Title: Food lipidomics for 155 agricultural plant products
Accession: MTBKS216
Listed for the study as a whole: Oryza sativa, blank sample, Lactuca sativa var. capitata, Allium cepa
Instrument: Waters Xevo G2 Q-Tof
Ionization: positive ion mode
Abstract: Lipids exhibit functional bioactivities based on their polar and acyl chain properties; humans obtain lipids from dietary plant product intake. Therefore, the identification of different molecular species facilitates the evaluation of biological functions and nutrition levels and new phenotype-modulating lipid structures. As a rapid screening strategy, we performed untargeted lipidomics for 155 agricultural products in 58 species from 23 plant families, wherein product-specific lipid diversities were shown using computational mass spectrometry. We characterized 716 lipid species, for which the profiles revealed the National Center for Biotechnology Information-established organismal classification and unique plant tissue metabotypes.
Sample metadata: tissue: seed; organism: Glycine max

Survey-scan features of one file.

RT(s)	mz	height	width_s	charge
756	716.5348	1.3e3	2	-
756	183.1009	8.9e2	9	-
756	848.7684	6.9e2	2	-
756	720.4724	5.9e2	2	-
756	251.1854	2.1e3	5	-
756	101.0599	5.3e2	6	-
757	715.5146	1.9e3	3	-
757	171.1478	1.0e3	2	-
757	872.7491	7.1e2	6	-
757	428.3779	5.3e2	2	-
757	712.4972	1.0e3	6	-
757	717.5135	7.0e2	3	-
757	167.1049	6.0e2	3	-
757	717.4172	5.5e2	3	-
757	195.1225	1.0e3	2	-
757	399.3442	1.1e3	5	-
757	169.0802	6.4e2	3	-
758	279.1571	1.8e3	4	-
758	228.1955	1.7e3	2	-
758	717.4651	6.3e2	2	-
758	416.3665	5.7e2	1	-
758	718.5373	1.4e3	3	1
758	444.4008	9.4e2	2	-
758	877.7114	7.3e2	2	-
758	156.1104	6.4e2	4	-
758	237.1701	6.3e2	4	-
759	419.3095	3.6e3	2	1
759	129.1036	1.8e3	3	-
759	195.1254	5.2e2	2	-
759	155.1077	7.5e2	4	-
759	193.1238	7.3e2	1	-
759	213.1526	5.8e2	7	-
759	171.1508	1.1e3	5	-
759	195.1140	6.2e2	2	-
759	157.0856	5.9e2	5	-
759	371.3090	5.6e2	2	-
759	712.4861	1.5e3	2	1
760	688.4800	1.1e3	2	-
760	205.0887	9.0e2	4	-
760	695.4548	1.3e3	3	1
760	199.1699	8.8e2	4	-
760	114.0925	7.0e2	8	-
760	260.1513	5.6e2	1	-
760	716.5083	2.2e3	2	-
760	691.5078	1.8e3	7	-
760	717.4453	9.5e2	2	-
761	873.7678	7.9e2	3	-
761	111.0944	7.0e2	1	-
761	848.7494	6.2e2	2	-
761	741.4374	5.3e2	4	-
761	129.1025	1.5e3	9	-
761	718.5503	1.3e3	2	-
761	899.7666	1.1e3	3	-
761	898.7907	1.3e3	3	-
761	874.7951	9.0e2	3	-
761	896.7905	7.2e2	2	-
761	900.8181	6.7e2	3	-
761	201.1145	8.0e2	2	-
761	697.4696	6.7e2	6	-
762	267.1477	9.0e2	2	-
762	894.7540	7.8e2	1	-
762	715.5088	2.4e3	14	-
762	872.7692	1.2e3	3	-
762	899.7794	9.8e2	3	-
762	902.8193	7.6e2	6	-
762	141.0898	5.6e2	3	-
762	251.1883	1.7e3	3	1
762	279.1614	1.6e3	4	-
763	720.4616	9.4e2	7	-
763	185.1173	8.4e2	3	-
763	876.7851	6.3e2	3	-
763	721.4750	5.9e2	15	-
763	399.3431	5.7e2	3	-
763	211.1288	1.2e3	3	-
763	193.1434	1.1e3	8	-
763	413.2728	6.4e2	3	-
763	164.9579	5.8e2	5	-
763	114.0923	5.5e2	4	-
763	898.7729	1.7e3	3	-
763	171.1034	7.1e2	6	-
764	897.7706	9.9e2	1	-
764	155.1098	7.7e2	3	-
764	713.4767	7.7e2	1	-
764	695.4605	1.6e3	5	1
764	712.4889	1.5e3	9	-
764	151.1011	5.7e2	3	-
764	102.0916	5.5e2	6	-
764	691.5079	2.1e3	9	-
764	392.2849	1.8e3	4	-
765	293.1977	5.7e2	4	-
765	245.1390	1.0e3	2	-
765	741.4326	8.2e2	2	-
765	195.1370	6.2e2	1	-
765	213.1848	5.8e2	2	-
765	898.7750	2.3e3	1	-
765	318.1971	8.6e2	2	-
765	723.4907	6.2e2	2	-
765	197.1155	5.7e2	2	-
765	255.1627	5.6e2	6	-
765	716.5173	2.3e3	9	-
765	688.4895	8.0e2	6	-
765	717.4366	7.2e2	3	-
766	227.1289	1.5e3	10	-
766	695.4676	1.5e3	3	-
766	211.1332	1.0e3	3	-
766	241.1421	6.2e2	1	-
766	213.1447	5.8e2	1	-
766	718.5339	1.5e3	6	-
766	139.0493	6.9e2	4	-
766	213.1201	5.5e2	2	-
766	253.1364	5.5e2	2	-
766	899.7861	7.4e2	2	-
766	897.7611	5.5e2	1	-
766	696.4645	9.6e2	4	-
766	211.0964	6.7e2	5	-
766	874.7676	6.0e2	2	-
767	147.9318	2.3e3	48	-
767	227.1273	1.7e3	6	-
767	288.1820	8.2e2	2	-
767	712.4818	1.5e3	3	1
767	197.1194	5.4e2	2	-
767	157.1352	7.8e2	1	-
767	318.1885	5.4e2	2	-
767	171.1009	6.8e2	2	-
767	155.1064	6.7e2	1	-
767	207.1612	6.4e2	3	-
767	213.1110	6.3e2	7	-
768	149.0237	1.7e3	9	-
768	144.9807	8.6e2	2	-
768	239.1274	7.0e2	2	-
768	255.1597	6.8e2	3	-
768	237.1662	5.9e2	2	-
768	183.1403	5.5e2	1	-
768	719.4616	1.7e3	7	-
768	695.4558	1.7e3	3	-
768	718.5146	1.0e3	2	-
768	692.5152	9.4e2	3	-
768	697.4885	7.0e2	4	-
768	244.1596	1.1e3	2	-
769	419.3180	1.2e3	4	-
769	229.1078	6.8e2	2	-
769	167.1042	6.6e2	7	-
769	716.5245	1.5e3	3	-
769	157.0864	7.0e2	6	-
769	209.1143	6.6e2	3	-
769	309.2253	5.9e2	5	-
769	875.7771	5.4e2	6	-
769	902.7992	1.0e3	2	-
769	246.1680	9.0e2	3	-
769	217.1071	5.3e2	6	-
769	119.0905	5.3e2	8	-
769	153.0917	6.6e2	6	-
770	896.7696	2.4e3	5	1
770	234.0553	1.8e3	4	-
770	392.2917	1.2e3	3	-
770	894.7596	1.1e3	2	-
770	123.0795	7.2e2	4	-
770	262.1620	7.1e2	5	-
770	171.1482	1.5e3	7	-
770	718.5352	1.2e3	3	-
770	215.0243	1.1e3	4	-
770	287.1920	7.4e2	2	-
770	103.1081	7.0e2	3	-
770	895.7484	5.7e2	2	-
770	190.9580	1.7e3	16	-
770	195.1258	6.5e2	2	-
770	163.1310	5.2e2	2	-
771	914.7743	6.9e2	2	-
771	227.1315	1.6e3	5	-
771	688.4722	7.9e2	3	-
771	151.0929	7.7e2	3	-
771	241.1438	5.8e2	6	-
771	513.8471	3.3e3	2	-
771	539.8735	1.8e3	2	1
771	587.9227	1.3e3	3	-
771	894.7498	1.3e3	3	-
771	573.8996	1.1e3	3	-
771	407.0456	1.0e3	3	-
771	601.9237	1.0e3	4	-
771	197.1175	8.4e2	7	-
771	529.8521	7.3e2	2	-
771	195.1353	6.9e2	2	-
771	713.4880	6.8e2	3	-
771	193.1239	5.4e2	3	-
771	223.1354	5.4e2	4	-
772	495.8326	2.5e3	2	-
772	569.9026	2.4e3	2	-
772	188.9581	1.9e3	16	-
772	498.8442	1.8e3	3	-
772	512.8559	1.8e3	2	-
772	526.8727	1.3e3	2	-
772	467.8035	1.3e3	3	-
772	201.1122	1.1e3	9	-
772	171.1014	9.2e2	5	-
772	187.1301	6.4e2	2	-
772	260.1484	1.2e3	4	-
772	688.4600	5.6e2	2	-
772	872.7651	1.5e3	5	1
772	895.7556	1.0e3	2	-
772	509.8379	9.1e2	2	-
